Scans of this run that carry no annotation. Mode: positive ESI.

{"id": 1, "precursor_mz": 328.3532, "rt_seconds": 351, "peaks": [[312.316, 8], [311.313, 35], [310.311, 100], [294.221, 4], [292.303, 5], [281.301, 7], [280.297, 13], [149.059, 13]]}

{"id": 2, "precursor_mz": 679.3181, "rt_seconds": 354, "peaks": [[677.401, 6], [677.340, 5], [366.140, 14], [365.135, 57], [338.109, 22], [337.193, 5], [337.105, 100], [317.176, 5]]}

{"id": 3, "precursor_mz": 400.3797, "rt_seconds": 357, "peaks": [[389.213, 26], [355.154, 32], [341.268, 100], [337.124, 41], [320.126, 26], [315.048, 27], [249.039, 24], [242.140, 24], [207.139, 26], [175.108, 24], [157.084, 26], [153.132, 28], [137.100, 28], [121.097, 26]]}

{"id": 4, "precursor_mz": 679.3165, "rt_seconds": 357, "peaks": [[677.416, 6], [677.388, 6], [675.436, 6], [661.381, 7], [641.432, 5], [381.190, 9], [367.137, 5], [366.138, 14], [365.137, 85], [339.109, 5], [338.108, 26], [337.104, 100], [321.183, 6], [133.090, 5]]}

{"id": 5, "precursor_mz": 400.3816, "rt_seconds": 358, "peaks": [[385.164, 25], [367.255, 27], [366.181, 28], [342.070, 24], [341.267, 100], [319.197, 24], [296.289, 26], [218.212, 25], [175.108, 44], [166.084, 25], [119.090, 24], [112.970, 23], [112.077, 26], [99.042, 25]]}

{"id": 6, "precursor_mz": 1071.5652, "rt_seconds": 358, "peaks": [[1067.500, 67], [772.353, 51], [771.349, 100], [751.389, 39], [711.350, 45], [531.269, 45], [510.318, 39], [449.272, 92], [389.243, 66], [329.223, 59], [222.135, 43], [209.129, 47], [167.085, 58], [159.116, 49]]}

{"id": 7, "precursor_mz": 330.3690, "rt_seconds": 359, "peaks": [[314.330, 8], [313.329, 20], [312.326, 97], [299.171, 5], [295.317, 7], [294.315, 9], [283.323, 7], [253.212, 8], [212.238, 6], [173.082, 6], [167.115, 6], [149.060, 100], [120.062, 10], [105.032, 35]]}

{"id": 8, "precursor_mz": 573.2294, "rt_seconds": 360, "peaks": [[571.160, 23], [541.299, 29], [537.333, 29], [365.137, 100], [343.110, 33], [342.109, 45], [337.105, 89], [261.109, 38], [233.079, 45], [194.088, 55], [193.086, 41], [150.063, 54], [149.060, 44], [143.106, 33]]}

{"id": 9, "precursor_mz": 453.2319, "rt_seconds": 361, "peaks": [[389.217, 54], [364.729, 50], [351.127, 48], [295.072, 100], [279.201, 56], [277.211, 50], [256.161, 46], [207.156, 46], [177.113, 67], [160.993, 54], [151.070, 50], [137.093, 48], [121.065, 76], [117.003, 50]]}

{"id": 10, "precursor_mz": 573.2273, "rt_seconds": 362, "peaks": [[428.189, 13], [366.143, 28], [365.136, 100], [337.103, 69], [305.202, 12], [265.178, 13], [261.108, 23], [257.111, 12], [255.223, 14], [233.081, 18], [155.105, 13], [151.109, 12], [146.973, 11], [121.066, 12]]}

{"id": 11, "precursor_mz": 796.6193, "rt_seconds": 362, "peaks": [[780.530, 56], [779.505, 70], [578.326, 50], [527.244, 56], [491.691, 46], [443.765, 54], [315.158, 50], [235.143, 46], [233.192, 100], [223.138, 48], [177.110, 78], [142.056, 56], [131.087, 52], [118.077, 48]]}

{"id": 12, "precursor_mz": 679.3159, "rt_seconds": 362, "peaks": [[367.143, 6], [366.139, 25], [365.135, 100], [339.109, 7], [338.109, 18], [337.104, 40], [336.215, 6], [212.110, 4]]}

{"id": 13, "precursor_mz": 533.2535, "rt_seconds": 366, "peaks": [[503.138, 10], [399.112, 8], [381.102, 5], [363.131, 11], [362.128, 100], [163.075, 7], [105.034, 8]]}

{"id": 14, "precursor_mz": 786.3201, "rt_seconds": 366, "peaks": [[568.195, 7], [463.111, 15], [462.105, 53], [445.103, 18], [444.095, 100], [401.986, 8], [365.134, 14], [322.057, 11], [261.037, 9], [257.142, 7], [197.013, 11], [163.074, 23], [160.990, 10], [105.033, 23]]}

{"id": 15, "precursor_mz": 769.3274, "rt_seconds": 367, "peaks": [[596.741, 8], [445.114, 20], [428.110, 31], [427.105, 100], [426.249, 8], [400.115, 9], [365.139, 18], [319.040, 11], [305.079, 8], [179.003, 11], [163.075, 17], [137.093, 7], [106.036, 7], [105.032, 27]]}

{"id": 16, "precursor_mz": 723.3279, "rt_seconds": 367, "peaks": [[383.110, 14], [382.112, 22], [381.110, 100]]}

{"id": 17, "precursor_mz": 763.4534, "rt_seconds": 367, "peaks": [[761.226, 7], [760.235, 6], [437.089, 6], [422.235, 25], [421.233, 100], [418.077, 5], [366.140, 6], [365.136, 21], [321.144, 4], [221.055, 8], [163.076, 4], [160.998, 4], [146.981, 10]]}

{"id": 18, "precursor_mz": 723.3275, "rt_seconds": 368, "peaks": [[383.111, 15], [382.112, 27], [381.111, 100]]}

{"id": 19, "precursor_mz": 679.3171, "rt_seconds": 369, "peaks": [[367.142, 7], [366.139, 23], [365.135, 100], [338.107, 9], [337.104, 43]]}

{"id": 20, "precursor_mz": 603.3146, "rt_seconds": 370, "peaks": [[601.370, 8], [599.089, 9], [528.258, 9], [479.297, 8], [434.693, 9], [366.139, 39], [365.136, 100], [351.172, 8], [337.100, 10], [335.271, 8], [261.109, 40], [229.073, 10], [153.026, 8], [135.080, 8]]}

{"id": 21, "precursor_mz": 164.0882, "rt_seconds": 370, "peaks": [[149.046, 5], [138.983, 6], [129.021, 5], [117.952, 6], [106.035, 4], [105.033, 100], [98.028, 4], [97.112, 4], [95.083, 6]]}

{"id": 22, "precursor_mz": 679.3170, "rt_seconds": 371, "peaks": [[367.139, 4], [366.141, 21], [365.136, 100], [338.104, 11], [337.104, 39]]}

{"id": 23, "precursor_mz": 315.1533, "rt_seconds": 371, "peaks": [[297.246, 10], [296.227, 7], [275.199, 7], [263.236, 7], [245.226, 8], [237.225, 9], [151.109, 6], [150.063, 17], [149.136, 6], [149.060, 100], [125.076, 7], [107.054, 7], [106.036, 6], [105.035, 23]]}

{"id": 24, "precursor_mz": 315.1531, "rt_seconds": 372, "peaks": [[295.226, 5], [282.252, 5], [252.152, 8], [205.100, 8], [184.168, 6], [177.158, 6], [150.063, 6], [149.060, 100], [133.099, 6], [129.073, 7], [106.037, 9], [105.069, 5], [105.033, 25], [91.053, 5]]}

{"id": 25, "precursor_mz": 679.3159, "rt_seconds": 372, "peaks": [[366.141, 22], [365.135, 100], [338.106, 6], [337.105, 39], [319.200, 5], [157.102, 5]]}

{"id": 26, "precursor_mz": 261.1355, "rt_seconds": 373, "peaks": [[245.244, 68], [239.890, 68], [230.900, 59], [227.167, 65], [225.148, 100], [203.177, 89], [178.997, 87], [173.145, 87], [171.118, 76], [165.127, 54], [141.091, 65], [133.104, 57], [111.044, 59], [94.032, 65]]}

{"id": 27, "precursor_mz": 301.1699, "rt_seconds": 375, "peaks": [[285.150, 67], [279.054, 69], [267.157, 64], [263.244, 69], [247.171, 62], [245.076, 82], [239.130, 90], [238.218, 62], [222.236, 72], [207.122, 64], [202.107, 64], [169.050, 100], [153.132, 62], [149.131, 69]]}

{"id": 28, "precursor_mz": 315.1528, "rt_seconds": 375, "peaks": [[297.238, 8], [297.173, 7], [296.226, 8], [293.173, 8], [236.952, 9], [233.181, 8], [224.030, 9], [175.142, 9], [150.063, 27], [149.060, 100], [139.110, 9], [137.099, 10], [131.971, 8], [105.033, 57]]}

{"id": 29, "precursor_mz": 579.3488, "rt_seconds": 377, "peaks": [[577.350, 7], [376.260, 9], [366.139, 8], [365.137, 9], [362.837, 7], [340.721, 7], [303.141, 10], [302.145, 62], [301.141, 100], [253.125, 7], [177.113, 6], [137.107, 6], [133.079, 7], [115.086, 7]]}

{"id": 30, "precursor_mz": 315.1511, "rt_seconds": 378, "peaks": [[286.184, 6], [281.055, 6], [273.177, 5], [272.274, 5], [258.062, 5], [248.897, 6], [221.108, 5], [209.072, 7], [199.094, 6], [151.107, 6], [150.061, 17], [149.060, 100], [127.113, 6], [105.032, 17]]}

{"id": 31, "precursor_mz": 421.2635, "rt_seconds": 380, "peaks": [[419.244, 8], [407.246, 4], [365.143, 5], [343.268, 6], [342.272, 25], [341.266, 100], [337.105, 4], [335.195, 5], [271.107, 4], [264.114, 4], [264.001, 4], [155.100, 4], [149.019, 5], [133.095, 8]]}

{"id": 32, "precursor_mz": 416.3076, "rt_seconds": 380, "peaks": [[397.197, 7], [352.324, 7], [336.314, 10], [320.282, 20], [319.282, 100], [270.276, 6], [270.159, 7], [227.160, 8], [151.121, 7], [151.098, 19], [133.085, 7], [114.950, 7], [109.069, 6], [106.046, 7]]}

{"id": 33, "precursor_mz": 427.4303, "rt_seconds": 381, "peaks": [[425.255, 5], [420.216, 6], [401.337, 5], [365.215, 6], [325.329, 26], [324.327, 100], [299.185, 5], [287.114, 6], [267.070, 6], [192.095, 6], [182.088, 5], [147.115, 5], [135.118, 6], [108.052, 5]]}

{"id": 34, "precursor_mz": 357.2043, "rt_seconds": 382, "peaks": [[338.329, 10], [338.267, 8], [177.091, 42], [175.155, 7], [163.075, 100], [124.990, 8], [123.114, 8], [119.095, 9], [119.048, 13], [111.084, 7], [105.067, 8], [105.032, 34], [91.054, 7], [91.038, 9]]}

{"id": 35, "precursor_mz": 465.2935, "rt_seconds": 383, "peaks": [[463.296, 10], [445.276, 6], [437.255, 6], [430.302, 6], [406.183, 6], [386.295, 44], [385.293, 100], [367.701, 6], [326.655, 6], [260.116, 6], [240.984, 6], [217.076, 5], [181.099, 6], [153.073, 6]]}

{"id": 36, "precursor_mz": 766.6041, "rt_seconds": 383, "peaks": [[750.518, 36], [749.506, 100], [685.394, 44], [482.229, 27], [337.101, 38], [247.206, 60], [243.165, 28], [187.112, 27], [177.131, 28], [162.080, 27], [133.089, 27], [131.070, 29], [102.065, 29], [96.086, 28]]}

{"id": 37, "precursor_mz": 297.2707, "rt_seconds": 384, "peaks": [[280.235, 16], [279.230, 82], [261.222, 43], [252.239, 36], [251.236, 41], [234.231, 13], [233.223, 19], [183.139, 100], [169.160, 20], [153.126, 33], [147.119, 16], [135.117, 17], [121.102, 36], [95.087, 14]]}

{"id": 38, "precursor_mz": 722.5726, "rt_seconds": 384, "peaks": [[720.457, 32], [706.480, 30], [705.480, 100], [679.466, 31], [579.334, 30], [481.215, 27], [380.163, 29], [379.150, 73], [365.141, 35], [364.217, 29], [160.122, 27], [133.087, 46], [131.070, 27], [121.065, 29]]}

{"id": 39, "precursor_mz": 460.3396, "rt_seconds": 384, "peaks": [[441.320, 17], [382.266, 9], [380.334, 19], [364.313, 21], [363.311, 100], [337.130, 8], [335.227, 9], [315.179, 13], [256.018, 9], [248.064, 8], [237.080, 8], [195.117, 11], [137.140, 9], [111.120, 9]]}

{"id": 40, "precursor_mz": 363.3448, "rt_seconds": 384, "peaks": [[361.717, 15], [326.281, 16], [267.225, 14], [243.104, 24], [195.129, 16], [185.005, 16], [165.080, 15], [164.078, 100], [163.148, 14], [163.073, 32], [151.099, 14], [133.085, 14], [107.072, 16], [106.034, 28]]}

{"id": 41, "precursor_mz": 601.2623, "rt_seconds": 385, "peaks": [[599.345, 18], [593.925, 27], [583.430, 17], [548.833, 15], [366.141, 22], [365.134, 100], [319.223, 12], [300.200, 12], [261.109, 28], [233.080, 16], [232.107, 13], [149.060, 14], [141.115, 12], [106.040, 12]]}

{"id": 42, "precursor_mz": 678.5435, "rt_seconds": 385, "peaks": [[662.455, 7], [661.451, 16], [379.156, 5], [366.140, 19], [365.135, 100], [338.107, 9], [337.104, 49], [135.080, 5]]}

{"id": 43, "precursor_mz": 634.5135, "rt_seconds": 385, "peaks": [[619.439, 30], [618.432, 70], [617.423, 100], [491.278, 36], [473.180, 26], [379.286, 43], [339.162, 34], [337.102, 71], [321.105, 26], [265.165, 33], [247.199, 37], [221.137, 31], [165.086, 32], [124.082, 29]]}

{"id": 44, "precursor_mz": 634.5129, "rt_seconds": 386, "peaks": [[618.428, 67], [617.425, 100], [368.708, 24], [353.216, 36], [337.103, 45], [291.227, 36], [289.169, 25], [265.163, 31], [221.137, 33], [177.115, 47], [155.099, 25], [133.088, 33], [121.063, 30], [112.090, 23]]}

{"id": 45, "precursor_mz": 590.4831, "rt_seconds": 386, "peaks": [[574.410, 41], [573.498, 25], [573.396, 100], [505.754, 22], [470.088, 24], [447.263, 34], [347.159, 21], [341.197, 29], [335.259, 58], [291.230, 41], [267.177, 26], [247.202, 22], [132.097, 21], [121.099, 21]]}

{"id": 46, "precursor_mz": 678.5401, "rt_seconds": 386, "peaks": [[367.139, 6], [366.140, 23], [365.137, 100], [338.108, 8], [337.105, 50]]}

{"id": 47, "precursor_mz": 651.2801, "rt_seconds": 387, "peaks": [[649.443, 6], [648.998, 4], [648.932, 8], [365.134, 5], [339.113, 4], [338.110, 19], [337.105, 100], [321.213, 4], [133.091, 6]]}

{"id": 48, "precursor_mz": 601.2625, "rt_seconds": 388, "peaks": [[599.338, 45], [598.267, 33], [594.406, 40], [593.913, 38], [505.283, 41], [502.816, 44], [366.131, 39], [365.135, 100], [342.101, 33], [283.150, 37], [261.107, 80], [233.078, 41], [134.089, 30], [133.085, 31]]}

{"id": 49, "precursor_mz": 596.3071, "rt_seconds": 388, "peaks": [[579.221, 10], [531.253, 6], [399.146, 18], [369.129, 9], [342.103, 9], [341.102, 17], [194.088, 8], [193.086, 28], [177.112, 9], [164.080, 12], [163.076, 100], [151.065, 8], [149.059, 45], [105.034, 52]]}

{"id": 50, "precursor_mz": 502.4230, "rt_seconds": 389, "peaks": [[486.345, 23], [485.347, 50], [424.368, 50], [408.338, 39], [407.335, 100], [394.930, 10], [359.207, 34], [335.253, 15], [291.232, 16], [257.245, 10], [221.156, 10], [177.112, 13], [133.085, 13], [127.155, 10]]}

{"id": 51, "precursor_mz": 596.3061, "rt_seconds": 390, "peaks": [[413.160, 5], [399.144, 15], [369.133, 15], [365.128, 5], [342.106, 13], [341.104, 31], [221.117, 19], [194.087, 7], [193.087, 50], [164.078, 25], [163.075, 100], [150.064, 11], [149.059, 44], [105.034, 55]]}

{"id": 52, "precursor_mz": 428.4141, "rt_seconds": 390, "peaks": [[425.908, 48], [412.325, 49], [393.343, 59], [369.298, 100], [333.290, 43], [324.803, 35], [267.280, 38], [203.112, 43], [188.101, 41], [153.081, 35], [133.087, 33], [131.068, 43], [106.073, 38], [95.085, 41]]}

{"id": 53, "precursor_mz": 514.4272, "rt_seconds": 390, "peaks": [[512.823, 43], [512.319, 31], [511.804, 20], [510.260, 16], [508.858, 29], [508.339, 61], [506.361, 62], [505.863, 100], [446.546, 17], [406.241, 19], [221.136, 26], [133.090, 25], [124.076, 17], [120.083, 17]]}

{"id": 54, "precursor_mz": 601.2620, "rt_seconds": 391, "peaks": [[594.915, 22], [594.414, 33], [415.254, 31], [381.097, 31], [366.141, 29], [365.133, 100], [261.113, 23], [233.077, 47], [221.144, 31], [177.110, 34], [164.079, 22], [163.074, 28], [149.059, 33], [133.084, 32]]}

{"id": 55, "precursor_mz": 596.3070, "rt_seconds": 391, "peaks": [[579.215, 7], [413.157, 8], [399.142, 18], [369.133, 37], [342.108, 11], [341.102, 50], [221.117, 17], [193.085, 52], [164.078, 11], [163.075, 100], [150.062, 16], [149.059, 80], [106.037, 8], [105.033, 68]]}

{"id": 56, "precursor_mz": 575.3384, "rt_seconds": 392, "peaks": [[573.404, 35], [495.329, 39], [471.328, 26], [455.333, 27], [366.140, 30], [365.131, 42], [337.102, 45], [265.148, 31], [261.109, 25], [209.190, 28], [163.075, 100], [149.061, 84], [142.938, 43], [105.034, 71]]}

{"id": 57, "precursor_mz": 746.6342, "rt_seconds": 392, "peaks": [[730.541, 53], [729.543, 100], [727.527, 36], [547.333, 66], [483.565, 43], [468.770, 32], [391.185, 32], [338.097, 32], [316.207, 32], [293.178, 32], [276.146, 32], [221.136, 51], [177.116, 32], [133.085, 93]]}

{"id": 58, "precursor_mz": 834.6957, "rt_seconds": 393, "peaks": [[818.594, 40], [817.588, 32], [814.478, 23], [657.801, 23], [627.802, 25], [598.963, 22], [513.943, 22], [453.146, 22], [315.290, 31], [221.139, 41], [216.196, 23], [181.110, 23], [177.113, 21], [133.085, 100]]}

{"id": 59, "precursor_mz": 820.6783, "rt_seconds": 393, "peaks": [[817.590, 100], [805.591, 60], [804.572, 62], [803.574, 92], [544.244, 51], [499.904, 47], [466.367, 45], [463.426, 51], [420.207, 51], [327.198, 72], [265.169, 66], [235.073, 45], [221.137, 60], [133.093, 53]]}

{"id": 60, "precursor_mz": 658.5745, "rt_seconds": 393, "peaks": [[643.786, 21], [642.496, 69], [641.480, 100], [639.429, 25], [459.269, 29], [451.317, 23], [242.128, 24], [235.168, 21], [226.148, 27], [221.139, 27], [187.153, 20], [179.119, 22], [177.114, 29], [133.082, 47]]}

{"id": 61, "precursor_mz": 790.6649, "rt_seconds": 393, "peaks": [[775.556, 30], [774.568, 65], [773.566, 100], [678.264, 28], [610.267, 28], [365.135, 38], [315.290, 36], [309.198, 54], [271.270, 49], [253.169, 29], [177.110, 36], [137.126, 27], [133.084, 49], [129.066, 27]]}

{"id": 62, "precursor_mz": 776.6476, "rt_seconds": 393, "peaks": [[774.569, 65], [773.559, 85], [761.557, 46], [760.552, 100], [759.543, 86], [575.223, 46], [461.288, 52], [428.777, 48], [301.274, 49], [265.161, 60], [219.123, 65], [177.116, 48], [169.202, 58], [133.086, 91]]}

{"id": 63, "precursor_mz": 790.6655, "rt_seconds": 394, "peaks": [[788.577, 40], [774.568, 55], [773.558, 100], [729.547, 18], [529.923, 17], [461.561, 20], [444.905, 18], [401.233, 19], [279.165, 18], [243.138, 18], [221.136, 25], [185.094, 21], [149.053, 19], [133.085, 21]]}

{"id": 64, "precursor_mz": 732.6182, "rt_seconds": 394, "peaks": [[730.534, 39], [729.538, 50], [716.516, 44], [715.517, 100], [464.878, 28], [416.067, 42], [415.262, 23], [397.229, 29], [353.217, 25], [309.187, 26], [301.267, 23], [221.138, 38], [177.116, 38], [133.085, 46]]}

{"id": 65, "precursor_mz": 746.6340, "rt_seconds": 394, "peaks": [[730.539, 45], [729.536, 100], [615.598, 27], [547.336, 42], [397.251, 45], [365.126, 27], [338.106, 30], [315.296, 38], [309.172, 26], [283.266, 26], [221.136, 67], [186.143, 28], [178.115, 29], [132.074, 28]]}

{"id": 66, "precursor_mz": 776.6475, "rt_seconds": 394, "peaks": [[773.747, 52], [773.557, 93], [760.545, 72], [759.544, 91], [659.393, 54], [595.586, 52], [312.200, 52], [301.270, 52], [288.926, 52], [225.118, 52], [224.122, 50], [177.109, 89], [133.086, 100], [105.037, 63]]}

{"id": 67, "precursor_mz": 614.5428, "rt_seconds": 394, "peaks": [[612.458, 14], [599.463, 14], [598.457, 38], [597.459, 100], [594.359, 12], [499.355, 13], [415.263, 28], [365.123, 17], [331.220, 14], [265.163, 14], [221.108, 13], [187.115, 14], [173.124, 11], [133.086, 43]]}

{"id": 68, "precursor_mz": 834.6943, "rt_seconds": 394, "peaks": [[818.599, 77], [817.598, 100], [782.961, 52], [473.197, 48], [389.229, 54], [367.217, 50], [353.222, 50], [261.161, 50], [205.084, 50], [159.082, 50], [149.099, 54], [133.104, 46], [133.083, 50], [129.066, 52]]}

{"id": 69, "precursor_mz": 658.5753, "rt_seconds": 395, "peaks": [[654.867, 17], [642.484, 27], [641.479, 100], [641.407, 22], [640.429, 23], [561.394, 75], [543.380, 26], [459.273, 18], [365.128, 22], [336.868, 21], [295.687, 17], [265.155, 19], [257.178, 21], [166.089, 18]]}

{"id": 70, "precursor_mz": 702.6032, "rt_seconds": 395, "peaks": [[700.507, 15], [686.513, 53], [685.506, 100], [605.423, 22], [441.270, 13], [365.137, 44], [309.190, 15], [265.165, 18], [233.072, 15], [221.139, 13], [177.111, 17], [163.071, 13], [161.122, 15], [117.092, 18]]}

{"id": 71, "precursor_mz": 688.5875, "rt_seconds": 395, "peaks": [[686.512, 24], [685.505, 49], [672.501, 85], [671.494, 100], [590.864, 24], [503.309, 22], [442.265, 20], [316.179, 18], [315.290, 24], [301.274, 43], [221.137, 34], [219.126, 26], [177.111, 18], [133.091, 19]]}

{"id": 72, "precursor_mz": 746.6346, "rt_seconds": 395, "peaks": [[744.555, 23], [730.534, 35], [729.531, 100], [649.443, 21], [547.322, 37], [345.247, 23], [309.308, 25], [309.192, 32], [231.145, 22], [221.140, 36], [212.134, 23], [139.039, 23], [133.086, 20], [117.087, 22]]}

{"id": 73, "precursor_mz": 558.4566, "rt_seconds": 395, "peaks": [[556.822, 17], [556.440, 18], [552.367, 28], [551.392, 28], [550.887, 19], [550.389, 30], [549.891, 100], [538.335, 17], [463.259, 23], [183.208, 25], [168.109, 18], [134.090, 18], [133.085, 48], [124.080, 25]]}

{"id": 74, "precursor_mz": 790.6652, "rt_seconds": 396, "peaks": [[775.568, 30], [774.566, 90], [773.559, 100], [708.515, 26], [693.456, 29], [591.362, 24], [582.777, 24], [570.262, 25], [439.795, 29], [423.245, 24], [265.172, 25], [177.115, 35], [155.028, 29], [133.086, 53]]}

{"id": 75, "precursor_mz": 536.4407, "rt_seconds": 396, "peaks": [[530.854, 24], [530.350, 24], [528.877, 19], [528.378, 44], [527.873, 100], [517.352, 10], [439.275, 10], [436.772, 9], [377.222, 10], [361.744, 10], [289.157, 18], [261.110, 11], [133.084, 26], [132.923, 9]]}

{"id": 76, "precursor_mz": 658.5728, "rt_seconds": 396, "peaks": [[642.483, 18], [641.484, 100], [562.398, 12], [561.396, 27], [460.285, 14], [459.277, 26], [439.324, 11], [315.290, 19], [271.269, 10], [227.232, 12], [221.139, 13], [177.113, 9], [133.085, 31], [117.096, 11]]}

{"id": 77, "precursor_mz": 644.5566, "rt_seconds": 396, "peaks": [[641.488, 16], [629.463, 12], [628.472, 36], [627.469, 100], [562.411, 16], [561.396, 15], [539.403, 15], [459.281, 23], [265.173, 14], [257.247, 28], [221.140, 24], [177.113, 31], [175.095, 12], [149.057, 13]]}

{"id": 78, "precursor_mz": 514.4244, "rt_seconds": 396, "peaks": [[508.835, 20], [508.341, 55], [506.864, 22], [506.365, 56], [505.862, 100], [417.746, 20], [417.235, 18], [414.758, 33], [342.188, 11], [295.694, 11], [221.132, 11], [177.110, 14], [133.085, 34], [102.072, 11]]}

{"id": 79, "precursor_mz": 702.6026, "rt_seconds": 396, "peaks": [[686.508, 28], [685.510, 83], [607.445, 23], [606.424, 42], [605.423, 100], [587.410, 26], [503.301, 14], [403.339, 18], [365.134, 63], [315.284, 16], [310.190, 20], [285.126, 13], [221.135, 20], [133.087, 22]]}

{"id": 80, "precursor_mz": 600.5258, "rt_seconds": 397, "peaks": [[585.438, 12], [584.445, 37], [583.440, 100], [417.254, 8], [415.251, 21], [365.135, 14], [353.212, 8], [309.190, 7], [301.273, 15], [265.165, 7], [221.139, 10], [213.218, 9], [177.114, 7], [133.087, 21]]}

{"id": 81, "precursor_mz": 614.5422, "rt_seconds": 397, "peaks": [[599.466, 19], [598.458, 51], [597.456, 100], [582.355, 13], [416.262, 11], [415.257, 36], [315.291, 15], [309.192, 13], [271.268, 10], [265.166, 13], [227.239, 11], [199.120, 10], [177.111, 27], [133.086, 33]]}

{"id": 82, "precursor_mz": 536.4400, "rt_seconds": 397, "peaks": [[530.851, 25], [530.355, 18], [528.872, 14], [528.378, 56], [527.873, 100], [448.263, 12], [439.753, 13], [428.760, 15], [419.222, 12], [333.193, 29], [298.730, 16], [296.194, 12], [295.689, 15], [199.122, 12]]}

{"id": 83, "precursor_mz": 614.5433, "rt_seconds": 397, "peaks": [[599.463, 10], [598.458, 30], [597.458, 100], [415.254, 27], [337.100, 8], [315.293, 10], [309.189, 12], [271.264, 14], [265.160, 10], [221.137, 8], [177.112, 11], [173.156, 12], [133.088, 21], [113.136, 7]]}

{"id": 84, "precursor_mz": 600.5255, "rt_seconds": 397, "peaks": [[598.462, 12], [584.445, 55], [583.442, 100], [495.374, 13], [495.314, 12], [494.299, 13], [416.255, 14], [415.251, 12], [371.224, 14], [365.133, 28], [301.276, 26], [257.244, 19], [177.114, 17], [133.087, 40]]}

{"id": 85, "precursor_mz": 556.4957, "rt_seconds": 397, "peaks": [[554.434, 7], [553.437, 14], [541.426, 10], [540.417, 27], [539.415, 100], [458.789, 8], [371.227, 16], [327.209, 7], [265.165, 10], [257.251, 16], [221.140, 15], [213.220, 11], [177.115, 21], [133.086, 19]]}

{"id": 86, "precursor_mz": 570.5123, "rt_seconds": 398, "peaks": [[555.429, 8], [554.438, 35], [553.431, 100], [510.412, 6], [372.238, 15], [371.227, 24], [327.203, 8], [315.287, 11], [271.261, 8], [265.161, 15], [221.139, 8], [183.211, 11], [177.112, 20], [133.087, 21]]}

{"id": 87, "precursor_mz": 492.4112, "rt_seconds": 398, "peaks": [[486.829, 28], [486.326, 36], [485.351, 10], [484.854, 22], [484.351, 60], [483.849, 100], [395.730, 9], [395.229, 17], [393.754, 9], [393.254, 12], [384.735, 10], [177.111, 13], [133.086, 19], [102.065, 10]]}

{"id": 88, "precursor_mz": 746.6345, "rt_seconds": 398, "peaks": [[730.534, 23], [729.530, 86], [652.450, 14], [651.470, 12], [650.454, 17], [649.449, 100], [640.496, 12], [631.443, 12], [547.322, 20], [416.937, 11], [372.955, 11], [266.164, 11], [221.142, 19], [95.045, 11]]}

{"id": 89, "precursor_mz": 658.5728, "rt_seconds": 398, "peaks": [[643.487, 19], [642.484, 68], [641.484, 100], [621.453, 18], [526.779, 18], [459.279, 24], [323.225, 16], [309.194, 19], [271.261, 18], [221.142, 31], [177.110, 29], [173.140, 15], [168.104, 15], [133.087, 54]]}

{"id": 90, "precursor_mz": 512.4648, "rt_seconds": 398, "peaks": [[506.362, 13], [505.867, 8], [497.398, 9], [496.391, 35], [495.388, 100], [406.252, 12], [327.201, 22], [301.278, 9], [283.175, 13], [257.247, 14], [221.138, 15], [213.221, 8], [177.112, 22], [133.086, 34]]}

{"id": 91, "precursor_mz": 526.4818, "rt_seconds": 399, "peaks": [[511.415, 14], [510.408, 24], [509.405, 100], [494.315, 7], [328.207, 12], [327.200, 37], [315.287, 15], [309.183, 7], [271.262, 10], [265.160, 6], [221.140, 12], [183.206, 7], [177.113, 32], [133.086, 17]]}

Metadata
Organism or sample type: Homo sapiens
MS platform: maXis
Material: skin swab
Data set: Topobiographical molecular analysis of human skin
